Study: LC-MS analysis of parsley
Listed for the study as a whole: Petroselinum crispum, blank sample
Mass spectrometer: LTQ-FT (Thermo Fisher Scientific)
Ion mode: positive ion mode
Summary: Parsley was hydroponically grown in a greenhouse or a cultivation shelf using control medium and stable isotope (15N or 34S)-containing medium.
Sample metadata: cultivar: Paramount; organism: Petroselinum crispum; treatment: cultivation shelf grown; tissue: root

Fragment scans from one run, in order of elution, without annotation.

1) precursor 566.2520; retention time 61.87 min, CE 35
'179.0301' '6'; '273.0952' '5'; '274.1298' '6'; '316.2087' '7'; '401.2886' '11'; '402.2671' '5'; '404.3630' '7'; '419.2708' '100'; '420.2914' '27'; '437.1497' '16'; '473.2785' '8'; '491.3090' '6'; '548.2916' '52'; '549.3353' '17'

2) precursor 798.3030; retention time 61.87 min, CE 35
'576.3508' '11'; '594.3171' '6'; '651.3760' '100'; '668.7763' '16'; '669.3799' '36'; '723.2795' '10'; '780.3188' '6'

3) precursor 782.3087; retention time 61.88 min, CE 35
'274.1428' '20'; '277.2179' '22'; '302.1011' '4'; '359.1818' '12'; '360.1711' '7'; '377.1367' '99'; '421.2856' '6'; '488.3081' '71'; '506.2139' '100'; '635.2728' '8'; '653.3078' '71'; '738.1400' '5'; '763.6443' '7'; '764.4954' '32'

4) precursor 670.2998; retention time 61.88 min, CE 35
'215.0381' '5'; '216.0690' '22'; '234.0786' '41'; '273.0905' '23'; '275.2216' '16'; '316.2063' '7'; '332.2537' '6'; '373.1926' '6'; '378.2772' '18'; '401.3606' '39'; '419.3027' '44'; '634.2578' '6'; '651.3435' '11'; '652.4268' '100'

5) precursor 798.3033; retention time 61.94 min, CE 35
'576.3127' '12'; '594.2633' '4'; '651.3939' '100'; '669.3137' '39'; '723.4218' '9'; '780.3268' '5'

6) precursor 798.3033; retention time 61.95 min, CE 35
'576.3156' '9'; '577.3342' '4'; '594.2487' '4'; '651.4055' '100'; '652.3400' '31'; '669.3400' '46'; '670.4020' '14'; '723.3447' '9'; '780.4161' '6'

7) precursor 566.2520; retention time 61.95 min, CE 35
'274.1599' '8'; '275.1913' '11'; '318.2094' '10'; '402.2519' '15'; '403.2557' '21'; '405.2903' '12'; '406.3076' '13'; '419.2867' '10'; '420.3330' '25'; '421.4081' '24'; '474.3857' '9'; '475.3866' '15'; '549.2651' '63'; '550.3020' '100'

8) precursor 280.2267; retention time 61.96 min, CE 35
'83.8921' '59'; '95.0543' '6'; '96.9765' '4'; '109.0597' '7'; '123.1084' '7'; '179.1526' '20'; '197.0788' '100'; '262.2183' '22'

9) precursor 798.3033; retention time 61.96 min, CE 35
'577.3322' '10'; '578.3358' '5'; '595.2551' '4'; '651.5383' '23'; '652.4027' '100'; '653.3668' '35'; '669.3516' '9'; '670.3561' '50'; '671.3951' '15'; '724.3853' '11'; '781.3735' '5'

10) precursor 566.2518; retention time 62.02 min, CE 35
'178.9889' '10'; '233.0683' '5'; '273.2000' '15'; '274.1554' '8'; '275.2556' '8'; '316.3047' '13'; '386.2308' '5'; '401.2192' '29'; '404.3419' '16'; '419.3121' '28'; '473.3380' '18'; '504.3742' '5'; '530.3968' '5'; '548.3293' '100'

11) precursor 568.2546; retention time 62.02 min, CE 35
'274.1227' '13'; '275.1365' '10'; '276.2221' '8'; '317.2493' '9'; '401.3833' '9'; '402.3116' '20'; '403.3691' '11'; '405.2842' '16'; '406.3162' '9'; '420.2937' '23'; '421.2577' '13'; '474.3353' '13'; '549.2880' '100'; '550.3228' '54'

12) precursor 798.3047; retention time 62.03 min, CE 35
'576.3134' '11'; '594.2698' '5'; '651.3540' '100'; '669.2970' '43'; '723.3165' '10'; '780.3963' '5'

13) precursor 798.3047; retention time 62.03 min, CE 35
'576.3303' '10'; '577.3227' '6'; '594.2827' '4'; '651.4081' '100'; '652.3526' '40'; '669.3279' '48'; '670.3974' '17'; '723.3281' '9'; '724.3526' '4'; '780.3888' '5'

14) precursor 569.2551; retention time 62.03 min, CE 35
'275.1431' '14'; '276.2094' '11'; '318.2147' '11'; '402.3159' '10'; '403.2722' '23'; '404.3359' '19'; '406.3580' '16'; '421.3134' '35'; '422.3434' '16'; '475.3065' '13'; '476.2708' '9'; '549.6034' '10'; '550.3060' '100'; '551.3289' '85'

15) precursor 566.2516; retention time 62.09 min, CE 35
'178.9221' '7'; '233.1361' '6'; '273.0613' '9'; '274.1354' '7'; '275.2769' '10'; '316.2291' '10'; '401.2186' '27'; '404.2288' '17'; '419.2269' '29'; '473.2881' '17'; '520.3933' '5'; '530.4276' '4'; '548.3230' '100'

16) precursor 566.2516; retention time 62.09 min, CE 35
'274.1152' '13'; '275.1388' '9'; '276.1528' '9'; '317.2864' '8'; '401.2601' '9'; '402.2669' '18'; '403.3931' '12'; '405.3277' '14'; '419.4066' '7'; '420.3361' '24'; '421.3061' '10'; '474.3419' '17'; '549.2953' '100'; '550.2817' '48'

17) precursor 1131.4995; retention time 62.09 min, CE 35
'388.1362' '28'; '720.7098' '46'; '1087.4426' '31'; '1109.9790' '100'

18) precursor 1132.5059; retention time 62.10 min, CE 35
'389.0240' '7'; '566.1449' '100'; '596.2815' '17'; '690.6782' '15'; '692.6730' '16'; '723.5859' '9'; '824.4348' '12'; '825.7798' '92'; '966.4836' '34'; '1003.6315' '41'; '1069.2898' '10'; '1087.7668' '44'; '1088.6685' '56'; '1097.9376' '33'

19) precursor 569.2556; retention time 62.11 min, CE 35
'274.0968' '8'; '275.1336' '9'; '276.2086' '7'; '277.2078' '7'; '318.2374' '7'; '403.2736' '21'; '404.2982' '10'; '406.2954' '15'; '407.3186' '6'; '421.3000' '22'; '422.2957' '8'; '475.2992' '14'; '550.2566' '100'; '551.2718' '41'

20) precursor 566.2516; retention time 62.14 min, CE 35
'179.0298' '8'; '233.1110' '6'; '273.0703' '10'; '274.1181' '7'; '275.2516' '11'; '316.1978' '11'; '401.2647' '25'; '404.3245' '19'; '419.1927' '24'; '473.2678' '16'; '520.2716' '4'; '548.3015' '100'

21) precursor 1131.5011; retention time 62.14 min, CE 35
'634.4541' '56'; '824.7036' '47'; '1113.7561' '100'

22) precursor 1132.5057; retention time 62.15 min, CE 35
'548.6827' '23'; '594.6954' '10'; '795.6210' '11'; '807.7148' '17'; '983.4956' '23'; '999.7985' '18'; '1003.5454' '100'; '1014.5587' '28'; '1056.6486' '19'; '1070.9757' '95'

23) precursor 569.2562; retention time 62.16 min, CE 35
'275.1544' '10'; '276.1339' '8'; '318.2455' '9'; '403.2158' '11'; '404.3154' '15'; '405.2704' '8'; '406.3062' '11'; '407.2844' '10'; '421.3469' '20'; '422.2943' '18'; '475.2390' '12'; '476.3153' '13'; '550.2327' '48'; '551.3008' '100'

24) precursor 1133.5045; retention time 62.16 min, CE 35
'420.2159' '6'; '473.2961' '5'; '548.3541' '12'; '549.3607' '11'; '566.2603' '98'; '567.3220' '100'; '1003.6401' '16'; '1114.5703' '6'

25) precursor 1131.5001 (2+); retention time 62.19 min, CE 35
'563.4165' '40'; '823.9918' '100'; '1002.6610' '30'; '1087.6748' '76'

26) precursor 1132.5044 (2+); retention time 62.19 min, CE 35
'341.4512' '100'; '501.9422' '52'; '549.5588' '83'; '605.5327' '57'; '735.6071' '68'; '824.6627' '23'; '977.9081' '91'; '1114.6829' '84'

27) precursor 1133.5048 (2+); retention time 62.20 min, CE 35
'404.0410' '8'; '548.3454' '14'; '549.4986' '17'; '566.2220' '100'; '567.0994' '93'; '567.7081' '5'; '765.2269' '7'; '807.6399' '8'; '824.3678' '9'; '855.8842' '5'; '885.4276' '7'; '986.3722' '5'; '1003.5122' '39'; '1004.8828' '10'

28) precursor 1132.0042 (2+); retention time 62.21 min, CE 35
'537.9972' '47'; '566.6301' '54'; '620.2341' '25'; '824.8164' '30'; '968.0104' '47'; '979.8292' '53'; '984.5902' '25'; '1002.4025' '100'; '1067.8687' '15'; '1081.4644' '31'; '1114.1321' '12'

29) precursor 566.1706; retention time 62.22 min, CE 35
'178.9711' '7'; '233.1046' '5'; '273.1240' '8'; '274.1713' '6'; '275.2567' '10'; '316.2067' '12'; '401.2505' '24'; '404.2571' '20'; '419.2471' '26'; '473.2687' '15'; '548.3223' '100'

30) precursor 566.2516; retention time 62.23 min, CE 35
'179.0149' '9'; '273.1305' '12'; '274.1578' '12'; '275.1851' '12'; '316.2310' '11'; '401.2803' '26'; '402.2566' '9'; '404.2230' '16'; '405.3542' '8'; '419.2529' '26'; '420.3655' '10'; '473.3121' '18'; '548.3174' '100'; '549.3111' '40'

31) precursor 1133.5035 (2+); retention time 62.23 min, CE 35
'402.2721' '7'; '548.5000' '9'; '549.4620' '7'; '566.2197' '100'; '567.2296' '92'; '985.6223' '4'; '1003.6001' '9'; '1217.1062' '5'

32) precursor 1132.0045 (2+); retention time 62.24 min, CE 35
'373.4579' '20'; '534.4434' '24'; '566.4252' '19'; '695.3778' '81'; '698.4059' '26'; '976.4259' '18'; '1002.7161' '100'; '1088.6370' '86'

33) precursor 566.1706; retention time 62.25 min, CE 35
'179.0027' '8'; '215.0450' '4'; '233.0749' '6'; '241.3063' '5'; '273.1741' '11'; '274.1425' '6'; '275.1685' '10'; '316.2789' '11'; '401.2699' '28'; '404.3812' '19'; '419.2582' '28'; '473.3181' '18'; '504.4029' '6'; '548.3557' '100'

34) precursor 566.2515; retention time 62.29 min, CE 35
'179.0255' '13'; '273.1230' '14'; '274.1572' '13'; '275.1526' '14'; '316.2712' '12'; '401.3041' '28'; '402.3480' '13'; '404.1887' '24'; '405.3667' '8'; '419.2083' '28'; '420.2914' '11'; '473.3257' '16'; '548.2841' '100'; '549.3128' '49'

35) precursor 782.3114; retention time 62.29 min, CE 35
'274.2289' '8'; '277.2005' '5'; '377.2383' '26'; '488.2092' '16'; '506.1912' '21'; '509.2682' '6'; '525.4520' '18'; '578.2812' '7'; '635.2930' '6'; '653.3258' '100'; '707.4144' '6'; '764.4391' '17'

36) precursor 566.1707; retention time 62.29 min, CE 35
'179.0624' '7'; '233.0896' '6'; '273.0961' '11'; '274.1121' '7'; '275.2389' '10'; '316.2513' '12'; '401.2540' '27'; '404.3810' '16'; '419.2788' '24'; '473.2944' '16'; '548.3480' '100'

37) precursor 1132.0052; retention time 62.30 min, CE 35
'416.2076' '82'; '566.0254' '100'; '925.8623' '35'; '984.4971' '68'; '1002.6436' '99'; '1069.7900' '36'; '1087.7454' '51'; '1113.6880' '30'

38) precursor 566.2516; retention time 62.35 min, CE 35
'179.0135' '9'; '233.1032' '5'; '273.1226' '10'; '274.0879' '10'; '275.1811' '13'; '316.2010' '11'; '401.2815' '25'; '402.3306' '5'; '404.2479' '21'; '419.2692' '28'; '420.2928' '7'; '473.3066' '14'; '548.3223' '100'; '549.3641' '29'

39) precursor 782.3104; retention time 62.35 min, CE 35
'274.2161' '8'; '277.2177' '5'; '377.1955' '23'; '488.2123' '18'; '506.2233' '19'; '509.3566' '5'; '525.3458' '17'; '578.3015' '7'; '635.3471' '8'; '653.3311' '100'; '707.3727' '5'; '764.3627' '20'

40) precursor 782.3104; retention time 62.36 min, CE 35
'274.1758' '9'; '277.1571' '6'; '377.1676' '34'; '488.2655' '23'; '506.1971' '28'; '507.2914' '6'; '525.3351' '18'; '526.4327' '5'; '578.2935' '5'; '635.3853' '5'; '653.3319' '100'; '654.3554' '28'; '764.4095' '17'; '765.3846' '8'

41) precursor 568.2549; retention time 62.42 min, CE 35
'274.0826' '12'; '275.2059' '11'; '317.2576' '10'; '402.2745' '21'; '403.2962' '14'; '405.2967' '16'; '406.3560' '9'; '419.3801' '8'; '420.3067' '22'; '421.2922' '14'; '474.3954' '14'; '475.3148' '8'; '549.2907' '100'; '550.3726' '55'

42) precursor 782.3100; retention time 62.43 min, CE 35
'274.1597' '7'; '277.2043' '7'; '359.1537' '4'; '377.1729' '28'; '421.3393' '4'; '488.3223' '17'; '506.1972' '19'; '509.3718' '5'; '525.2795' '14'; '578.2958' '6'; '635.3797' '7'; '653.4390' '100'; '707.3871' '5'; '764.3642' '18'

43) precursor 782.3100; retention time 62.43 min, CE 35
'274.1788' '9'; '277.2123' '8'; '377.1884' '35'; '488.2573' '26'; '489.3174' '5'; '506.2437' '31'; '507.2077' '7'; '525.3300' '17'; '526.4326' '6'; '653.3400' '100'; '654.3323' '35'; '707.3311' '5'; '764.3972' '16'; '765.4055' '10'

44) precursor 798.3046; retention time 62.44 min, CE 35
'576.2762' '12'; '594.3419' '10'; '651.3680' '100'; '668.3430' '9'; '669.3472' '61'; '723.4382' '11'; '780.5109' '9'

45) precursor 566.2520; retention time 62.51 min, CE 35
'179.0765' '7'; '233.0366' '4'; '241.2258' '4'; '273.0788' '10'; '274.1028' '6'; '275.2885' '12'; '316.2319' '9'; '401.2951' '25'; '404.2534' '15'; '419.2555' '25'; '473.2796' '15'; '504.4391' '5'; '530.3926' '4'; '548.3292' '100'

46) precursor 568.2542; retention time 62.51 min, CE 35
'274.1027' '12'; '275.1269' '14'; '277.2143' '8'; '317.1705' '9'; '402.2612' '16'; '403.2730' '23'; '405.2579' '12'; '406.2456' '16'; '420.3086' '21'; '421.2767' '22'; '474.4771' '8'; '475.3501' '15'; '549.3228' '61'; '550.3646' '100'

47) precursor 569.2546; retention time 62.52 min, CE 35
'275.1735' '13'; '276.1589' '12'; '318.2651' '9'; '403.3855' '25'; '404.3341' '17'; '405.2964' '9'; '406.3420' '15'; '407.2678' '13'; '421.2788' '27'; '422.3203' '22'; '475.3625' '14'; '476.3654' '12'; '550.3476' '94'; '551.3941' '100'

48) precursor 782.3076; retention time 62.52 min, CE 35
'327.2370' '10'; '377.1871' '20'; '455.3094' '6'; '488.2514' '13'; '506.2306' '17'; '509.3148' '5'; '525.4039' '9'; '578.2772' '6'; '635.3632' '5'; '636.4026' '6'; '653.3869' '100'; '654.4039' '53'; '764.3788' '11'; '765.3867' '8'

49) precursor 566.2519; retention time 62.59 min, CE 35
'179.0699' '7'; '215.1176' '5'; '233.1143' '6'; '241.2641' '5'; '273.0748' '12'; '274.1677' '7'; '275.2354' '10'; '316.2398' '10'; '401.2489' '27'; '404.2624' '19'; '419.2315' '30'; '473.3373' '14'; '520.4044' '4'; '548.3035' '100'

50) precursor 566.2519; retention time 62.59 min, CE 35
'274.2047' '7'; '275.1950' '11'; '277.1886' '7'; '318.2701' '8'; '402.2444' '8'; '403.3599' '22'; '406.3915' '14'; '420.3580' '11'; '421.2990' '28'; '439.2623' '6'; '475.3727' '15'; '532.4231' '6'; '549.4084' '25'; '550.3412' '100'

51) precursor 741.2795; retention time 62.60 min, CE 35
'378.1954' '5'; '491.3638' '5'; '550.3604' '4'; '594.3723' '12'; '612.2632' '100'; '723.3031' '6'

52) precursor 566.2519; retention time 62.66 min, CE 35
'179.0019' '7'; '233.0162' '6'; '273.1783' '8'; '274.1138' '6'; '275.2052' '10'; '316.2118' '10'; '401.2605' '25'; '404.2215' '21'; '419.3239' '30'; '473.2902' '17'; '520.2781' '4'; '530.3389' '4'; '548.3544' '100'

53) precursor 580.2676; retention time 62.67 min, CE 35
'193.0134' '8'; '273.0800' '8'; '275.1754' '8'; '288.2580' '8'; '316.2741' '11'; '404.2676' '19'; '415.3137' '34'; '426.2986' '25'; '433.2703' '46'; '473.3474' '18'; '491.3676' '7'; '524.4753' '20'; '561.7397' '15'; '562.3638' '100'

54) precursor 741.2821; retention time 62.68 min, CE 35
'378.1300' '4'; '491.3099' '5'; '550.2902' '5'; '594.3508' '11'; '612.2505' '100'; '723.3303' '8'

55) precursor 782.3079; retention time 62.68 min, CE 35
'327.2705' '14'; '328.2219' '11'; '329.2975' '4'; '455.3340' '7'; '456.2755' '10'; '510.2739' '5'; '579.3405' '5'; '585.2784' '11'; '636.4276' '8'; '637.3976' '5'; '653.6278' '28'; '654.4452' '100'; '655.4551' '45'; '765.3473' '6'

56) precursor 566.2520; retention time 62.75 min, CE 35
'179.0006' '9'; '273.1660' '13'; '274.1316' '13'; '275.2782' '10'; '316.1960' '11'; '401.2616' '23'; '402.3922' '9'; '404.2322' '21'; '419.2388' '28'; '420.3141' '11'; '437.0694' '7'; '473.3493' '15'; '548.3404' '100'; '549.3801' '41'

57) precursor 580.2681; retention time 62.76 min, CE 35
'193.1212' '8'; '273.1528' '7'; '275.2341' '5'; '316.2612' '10'; '404.2948' '21'; '415.2272' '34'; '426.3475' '19'; '433.2471' '37'; '452.3849' '9'; '473.3184' '15'; '524.5023' '34'; '544.3185' '5'; '561.7236' '16'; '562.3716' '100'

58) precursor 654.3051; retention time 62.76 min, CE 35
'200.1143' '21'; '218.1555' '24'; '262.1551' '13'; '273.1523' '17'; '275.2687' '14'; '298.2514' '6'; '316.2888' '16'; '362.1935' '21'; '401.3466' '30'; '419.2216' '40'; '507.4492' '9'; '579.3818' '7'; '618.3789' '6'; '636.2766' '100'

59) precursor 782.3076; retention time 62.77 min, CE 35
'327.2237' '16'; '328.2153' '15'; '329.3254' '6'; '455.3176' '7'; '456.3506' '7'; '457.3094' '6'; '585.2631' '10'; '586.3735' '7'; '636.4365' '8'; '637.4169' '7'; '653.6440' '33'; '654.4291' '100'; '655.3974' '67'; '765.4743' '7'

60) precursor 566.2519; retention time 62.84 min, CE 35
'179.0388' '9'; '273.1662' '10'; '274.1512' '10'; '275.2033' '10'; '316.2497' '12'; '401.2772' '23'; '402.3340' '7'; '404.2836' '19'; '419.2511' '30'; '420.2728' '7'; '437.1108' '6'; '473.3293' '15'; '548.3006' '100'; '549.3171' '28'

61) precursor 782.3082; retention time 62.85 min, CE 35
'327.2086' '13'; '455.2670' '8'; '509.4171' '4'; '578.3482' '5'; '584.3122' '6'; '635.4135' '7'; '653.3893' '100'; '764.3113' '5'

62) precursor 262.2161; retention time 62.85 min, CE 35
'95.0897' '13'; '96.0439' '16'; '109.0850' '8'; '121.9977' '13'; '123.9940' '19'; '136.0858' '26'; '149.9662' '29'; '164.1056' '14'; '206.1364' '100'; '218.2071' '12'; '220.1405' '14'; '233.2907' '26'; '234.2651' '70'; '244.2093' '30'

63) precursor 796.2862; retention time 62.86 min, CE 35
'291.2511' '6'; '574.2499' '21'; '592.3243' '18'; '649.2906' '39'; '667.3998' '100'; '721.4108' '10'; '778.3517' '16'

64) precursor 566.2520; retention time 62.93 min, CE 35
'179.0143' '8'; '273.1964' '8'; '274.1093' '9'; '275.1737' '10'; '316.2248' '12'; '401.2977' '23'; '402.3451' '7'; '404.2963' '19'; '419.2706' '29'; '420.3749' '7'; '437.1161' '7'; '473.2735' '15'; '548.3366' '100'; '549.3063' '29'

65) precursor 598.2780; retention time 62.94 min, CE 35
'291.1501' '5'; '323.2708' '8'; '366.1901' '12'; '437.3354' '9'; '451.3164' '12'; '469.2509' '100'; '523.3869' '12'; '548.3275' '15'; '566.3647' '10'; '580.4117' '7'

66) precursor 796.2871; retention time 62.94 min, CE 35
'291.2609' '5'; '574.3107' '18'; '592.2499' '18'; '649.3315' '39'; '667.3129' '100'; '721.4024' '12'; '778.3585' '19'

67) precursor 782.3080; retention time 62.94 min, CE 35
'327.2763' '11'; '455.3469' '6'; '578.2850' '6'; '584.3691' '4'; '635.3300' '12'; '653.4157' '100'; '764.2302' '6'

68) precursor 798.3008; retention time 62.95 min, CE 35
'575.6746' '11'; '576.3441' '16'; '593.2875' '8'; '594.2814' '14'; '650.5526' '24'; '651.3857' '100'; '667.3854' '12'; '668.3824' '59'; '669.3217' '83'; '722.3132' '8'; '723.2579' '13'; '779.3555' '12'; '780.3984' '18'

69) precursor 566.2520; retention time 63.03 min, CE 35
'179.0684' '6'; '233.0549' '7'; '241.0067' '5'; '271.1009' '4'; '273.1733' '10'; '274.1331' '8'; '275.1573' '12'; '316.1946' '12'; '401.2784' '26'; '404.2500' '18'; '419.2472' '30'; '473.3059' '16'; '504.3748' '6'; '548.3020' '100'

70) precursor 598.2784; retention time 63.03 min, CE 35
'323.2516' '11'; '366.1464' '12'; '437.2423' '10'; '451.3011' '10'; '469.2724' '100'; '523.2875' '12'; '548.4107' '13'; '566.3132' '9'; '580.3332' '8'

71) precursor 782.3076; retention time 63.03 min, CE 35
'327.2519' '8'; '455.2440' '5'; '578.3132' '10'; '635.3726' '17'; '653.3344' '100'

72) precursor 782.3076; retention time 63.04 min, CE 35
'327.2500' '10'; '455.3627' '5'; '578.3276' '9'; '584.2978' '4'; '635.3334' '18'; '653.3936' '100'; '654.3726' '22'

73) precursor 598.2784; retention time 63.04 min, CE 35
'323.1784' '9'; '366.1883' '10'; '367.2013' '5'; '437.1526' '9'; '451.3171' '9'; '469.2690' '100'; '470.2698' '22'; '523.3015' '9'; '548.3263' '14'; '549.4074' '4'; '566.2217' '10'; '580.2729' '10'

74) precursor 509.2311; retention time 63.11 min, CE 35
'217.0562' '22'; '241.2679' '11'; '275.1622' '23'; '292.2172' '9'; '362.3538' '9'; '386.2769' '5'; '404.3069' '26'; '445.3010' '5'; '463.3594' '10'; '491.3098' '100'

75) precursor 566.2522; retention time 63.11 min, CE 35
'178.9391' '8'; '232.9789' '8'; '273.1536' '8'; '274.1672' '7'; '275.2645' '9'; '316.2722' '11'; '401.2994' '26'; '404.2629' '19'; '419.2535' '30'; '420.3679' '5'; '437.3414' '7'; '473.3960' '15'; '491.3856' '7'; '548.2728' '100'

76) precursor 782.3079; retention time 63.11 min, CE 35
'327.2464' '10'; '455.3060' '6'; '578.3176' '9'; '584.2998' '4'; '635.3864' '19'; '636.3762' '4'; '653.4180' '100'; '654.3802' '21'

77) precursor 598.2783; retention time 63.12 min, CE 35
'291.2195' '5'; '323.2579' '11'; '366.2064' '12'; '437.3257' '10'; '451.2991' '11'; '469.2577' '100'; '523.4325' '9'; '548.3594' '16'; '565.2483' '9'; '566.3165' '14'; '580.3499' '8'

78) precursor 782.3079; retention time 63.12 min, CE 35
'327.1802' '9'; '328.2453' '7'; '579.3100' '8'; '580.3846' '5'; '585.3851' '4'; '635.4167' '4'; '636.3691' '19'; '637.3849' '9'; '653.5593' '29'; '654.4080' '100'; '655.3918' '50'; '708.3299' '5'; '765.3713' '4'

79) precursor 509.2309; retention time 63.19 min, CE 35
'217.1182' '21'; '241.1422' '11'; '275.1972' '23'; '292.2249' '9'; '362.2748' '10'; '386.3744' '4'; '404.2784' '28'; '445.2966' '5'; '463.2890' '7'; '491.2690' '100'

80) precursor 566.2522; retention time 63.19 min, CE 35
'179.0086' '7'; '273.2251' '8'; '274.2369' '5'; '275.2346' '8'; '293.2399' '5'; '316.1943' '10'; '401.2329' '19'; '404.3257' '15'; '419.2588' '30'; '420.3079' '6'; '437.3673' '10'; '473.3342' '12'; '491.3868' '7'; '548.2842' '100'

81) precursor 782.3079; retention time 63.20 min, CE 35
'327.2331' '9'; '455.2874' '6'; '578.3159' '8'; '635.3493' '18'; '636.3946' '4'; '653.3929' '100'; '654.3643' '18'

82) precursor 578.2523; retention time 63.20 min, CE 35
'274.1760' '12'; '285.2054' '61'; '287.2022' '37'; '310.2918' '7'; '328.2090' '8'; '398.2471' '8'; '413.2761' '57'; '416.3052' '19'; '431.3593' '42'; '449.1811' '22'; '485.3062' '29'; '503.3248' '7'; '516.4829' '7'; '560.2714' '100'

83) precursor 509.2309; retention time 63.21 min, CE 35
'217.0225' '28'; '218.1794' '5'; '241.1554' '10'; '242.2001' '5'; '275.1854' '25'; '276.1893' '10'; '292.2120' '10'; '362.2095' '8'; '404.1841' '22'; '405.2870' '15'; '463.3500' '7'; '464.3066' '6'; '491.2927' '100'; '492.3017' '80'

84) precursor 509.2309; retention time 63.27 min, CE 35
'217.1388' '19'; '241.1047' '9'; '275.1764' '21'; '292.2554' '7'; '362.2267' '10'; '404.2496' '25'; '445.3242' '5'; '463.2969' '8'; '491.3173' '100'

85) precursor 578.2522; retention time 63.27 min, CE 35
'274.1625' '13'; '285.1693' '61'; '287.1648' '34'; '328.1813' '10'; '398.2952' '6'; '413.2838' '62'; '414.2712' '7'; '416.3344' '20'; '431.2557' '46'; '449.0717' '22'; '485.3650' '25'; '503.2197' '9'; '516.3403' '10'; '560.2884' '100'

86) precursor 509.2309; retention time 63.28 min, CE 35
'217.0579' '26'; '241.1448' '9'; '242.2120' '6'; '275.1986' '24'; '276.1971' '10'; '292.2716' '10'; '362.1922' '9'; '404.1945' '23'; '405.2753' '19'; '446.2940' '6'; '463.3384' '6'; '464.3384' '7'; '491.3310' '100'; '492.3052' '85'

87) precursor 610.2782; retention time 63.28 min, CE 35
'174.0933' '11'; '179.1057' '11'; '241.1451' '11'; '273.1123' '26'; '275.0952' '27'; '316.2354' '16'; '318.1654' '14'; '373.3433' '7'; '401.2978' '50'; '419.2557' '56'; '463.4277' '11'; '517.3769' '8'; '591.7720' '12'; '592.3776' '100'

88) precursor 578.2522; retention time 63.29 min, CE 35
'274.1234' '12'; '285.1351' '51'; '286.1390' '11'; '287.1727' '31'; '413.2234' '57'; '414.2667' '18'; '416.3815' '14'; '431.2649' '38'; '432.2310' '9'; '449.1212' '20'; '485.3203' '26'; '503.2549' '8'; '560.2844' '100'; '561.3085' '31'

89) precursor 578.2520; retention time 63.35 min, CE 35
'274.1291' '11'; '285.1986' '50'; '287.1912' '28'; '328.3168' '9'; '398.4162' '5'; '413.2821' '53'; '414.2755' '5'; '416.3792' '17'; '431.3569' '39'; '449.2342' '15'; '485.3199' '23'; '503.3190' '7'; '516.4548' '7'; '560.2352' '100'

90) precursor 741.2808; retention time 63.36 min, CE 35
'594.3641' '100'; '612.2851' '37'; '723.4490' '5'

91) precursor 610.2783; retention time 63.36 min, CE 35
'173.9785' '10'; '178.9560' '9'; '241.1842' '11'; '273.1705' '20'; '275.2913' '18'; '316.2236' '10'; '318.3331' '9'; '401.2693' '35'; '419.2464' '44'; '448.3292' '7'; '463.3763' '9'; '535.2783' '9'; '574.4183' '7'; '592.2778' '100'
